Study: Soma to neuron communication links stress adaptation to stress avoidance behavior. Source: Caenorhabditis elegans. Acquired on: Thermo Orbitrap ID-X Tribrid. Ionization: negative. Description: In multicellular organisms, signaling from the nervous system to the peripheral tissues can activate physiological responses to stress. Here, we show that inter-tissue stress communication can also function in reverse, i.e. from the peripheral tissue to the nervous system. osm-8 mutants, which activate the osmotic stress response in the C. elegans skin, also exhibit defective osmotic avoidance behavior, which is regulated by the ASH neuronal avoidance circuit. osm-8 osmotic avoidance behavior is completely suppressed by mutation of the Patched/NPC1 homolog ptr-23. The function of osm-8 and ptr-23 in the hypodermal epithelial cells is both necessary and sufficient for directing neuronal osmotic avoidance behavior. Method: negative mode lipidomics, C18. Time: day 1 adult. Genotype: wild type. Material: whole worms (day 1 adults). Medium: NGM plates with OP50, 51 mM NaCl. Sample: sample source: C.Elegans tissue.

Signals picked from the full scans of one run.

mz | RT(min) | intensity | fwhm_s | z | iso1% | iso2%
832.510 | 10.93 | 2.6e5 | 9 | 1 | 49 | -
784.549 | 10.93 | 1.1e5 | 20 | 1 | 53 | -
274.101 | 10.93 | 5.6e4 | 49 | - | - | -
421.244 | 10.93 | 5.4e4 | 94 | - | - | -
420.232 | 10.93 | 5.1e4 | 67 | - | - | -
289.093 | 10.96 | 5.6e4 | 169 | - | - | -
727.511 | 10.99 | 3.5e5 | 14 | - | - | -
425.400 | 10.99 | 2.2e5 | 9 | - | - | -
598.505 | 10.99 | 1.1e5 | 9 | - | - | -
538.483 | 10.99 | 7.5e4 | 6 | - | - | -
427.342 | 10.99 | 5.3e4 | 145 | - | - | -
700.323 | 11.01 | 3.1e5 | 14 | 1 | 35 | -
824.544 | 11.01 | 1.6e5 | 9 | 1 | 49 | -
651.251 | 11.01 | 8.1e4 | 20 | 1 | 63 | -
744.554 | 11.04 | 7.2e4 | 12 | - | - | -
778.538 | 11.06 | 3.0e5 | 9 | 1 | 48 | -
716.523 | 11.06 | 2.8e5 | 9 | 1 | 39 | -
804.554 | 11.06 | 1.9e5 | 11 | 1 | 60 | -
878.647 | 11.06 | 1.5e5 | 9 | 1 | 44 | -
878.545 | 11.06 | 1.2e5 | 9 | - | - | -
864.575 | 11.09 | 2.2e5 | 12 | 1 | 67 | -
960.593 | 11.09 | 1.7e5 | 15 | 1 | 59 | -
699.496 | 11.11 | 2.3e5 | 11 | - | - | -
657.473 | 11.14 | 2.6e5 | 8 | 1 | 44 | -
664.396 | 11.16 | 2.9e5 | 9 | 1 | 42 | -
662.476 | 11.19 | 3.8e5 | 8 | 1 | 39 | -
812.544 | 11.19 | 2.6e5 | 11 | 1 | 53 | -
481.426 | 11.19 | 6.9e4 | 12 | - | - | -
429.285 | 11.19 | 5.5e4 | 61 | - | - | -
359.244 | 11.19 | 5.3e4 | 56 | - | - | -
936.593 | 11.21 | 1.4e5 | 9 | 1 | 45 | -
311.259 | 11.21 | 8.4e4 | 181 | - | - | -
720.497 | 11.21 | 8.1e4 | 9 | - | - | -
744.518 | 11.21 | 6.0e4 | 12 | - | - | -
898.578 | 11.24 | 7.1e4 | 8 | - | - | -
742.539 | 11.26 | 3.5e5 | 11 | 1 | 44 | -
836.543 | 11.26 | 1.2e5 | 9 | 1 | 62 | -
740.524 | 11.26 | 1.0e5 | 9 | - | - | -
501.234 | 11.26 | 6.1e4 | 67 | - | - | -
778.559 | 11.29 | 4.6e5 | 9 | 1 | 47 | -
746.512 | 11.29 | 4.4e5 | 9 | 1 | 53 | 16
683.489 | 11.29 | 2.4e5 | 11 | 1 | 54 | -
775.596 | 11.29 | 2.0e5 | 9 | 1 | 60 | -
832.510 | 11.29 | 5.4e4 | 8 | - | - | -
563.468 | 11.34 | 1.6e5 | 12 | 1 | 34 | -
1472.069 | 11.37 | 1.2e5 | 20 | 1 | 101 | 56
766.538 | 11.37 | 1.1e5 | 6 | 1 | 42 | -
796.549 | 11.37 | 1.1e5 | 14 | - | - | -
731.486 | 11.37 | 5.8e4 | 8 | - | - | -
768.552 | 11.39 | 9.1e4 | 12 | 1 | 60 | -
724.479 | 11.39 | 8.1e4 | 14 | 1 | 57 | -
782.533 | 11.42 | 8.4e4 | 8 | - | - | -
820.549 | 11.42 | 6.4e4 | 14 | - | - | -
707.489 | 11.42 | 6.3e4 | 12 | - | - | -
790.560 | 11.42 | 5.2e4 | 11 | - | - | -
770.533 | 11.44 | 2.8e5 | 11 | 1 | 58 | -
757.501 | 11.44 | 2.4e5 | 11 | 1 | 40 | -
924.593 | 11.44 | 2.1e5 | 14 | 1 | 41 | -
732.518 | 11.44 | 7.2e4 | 8 | - | - | -
886.579 | 11.44 | 6.2e4 | 11 | - | - | -
587.489 | 11.47 | 2.3e5 | 8 | 1 | 42 | -
591.302 | 11.47 | 5.2e4 | 163 | - | - | -
353.342 | 11.49 | 4.0e5 | 8 | - | - | -
758.533 | 11.52 | 3.1e5 | 9 | 1 | 53 | -
808.549 | 11.54 | 2.9e5 | 9 | 1 | 46 | -
779.542 | 11.54 | 7.4e4 | 12 | - | - | -
295.155 | 11.54 | 5.4e4 | 43 | - | - | -
790.538 | 11.57 | 2.3e5 | 9 | 1 | 41 | -
898.578 | 11.57 | 1.8e5 | 12 | 1 | 44 | -
761.533 | 11.57 | 1.3e5 | 9 | - | - | -
824.544 | 11.57 | 1.1e5 | 8 | 1 | 52 | -
1484.069 | 11.59 | 1.1e5 | 8 | 1 | 79 | 45
571.531 | 11.59 | 7.4e4 | 6 | - | - | -
803.563 | 11.59 | 6.2e4 | 6 | - | - | -
819.551 | 11.59 | 5.8e4 | 8 | - | - | -
744.552 | 11.59 | 5.3e4 | 14 | - | - | -
880.606 | 11.62 | 3.7e5 | 23 | 1 | 57 | 18
676.491 | 11.62 | 1.3e5 | 9 | 1 | 43 | -
339.254 | 11.62 | 6.1e4 | 12 | - | - | -
555.384 | 11.65 | 4.2e5 | 8 | 1 | 39 | -
774.528 | 11.65 | 1.5e5 | 9 | - | - | -
772.545 | 11.65 | 5.9e4 | 21 | - | - | -
780.554 | 11.67 | 2.7e5 | 12 | 1 | 48 | -
912.593 | 11.67 | 7.5e4 | 6 | - | - | -
826.559 | 11.67 | 6.9e4 | 12 | - | - | -
633.473 | 11.67 | 6.5e4 | 11 | - | - | -
645.473 | 11.70 | 3.7e5 | 9 | 1 | 47 | -
669.530 | 11.70 | 2.6e5 | 8 | 1 | 41 | -
748.527 | 11.70 | 1.5e5 | 8 | 1 | 54 | -
788.590 | 11.70 | 1.0e5 | 9 | - | - | -
255.160 | 11.70 | 9.3e4 | 247 | - | - | -
773.533 | 11.70 | 7.3e4 | 20 | - | - | -
774.564 | 11.70 | 6.6e4 | 6 | - | - | -
353.160 | 11.70 | 6.0e4 | 184 | - | - | -
746.512 | 11.70 | 5.5e4 | 6 | - | - | -
742.538 | 11.72 | 3.2e5 | 11 | 1 | 37 | -
719.582 | 11.72 | 1.7e5 | 8 | - | - | -
743.604 | 11.72 | 1.2e5 | 6 | - | - | -
385.150 | 11.72 | 6.6e4 | 167 | - | - | -
778.558 | 11.72 | 5.3e4 | 6 | - | - | -
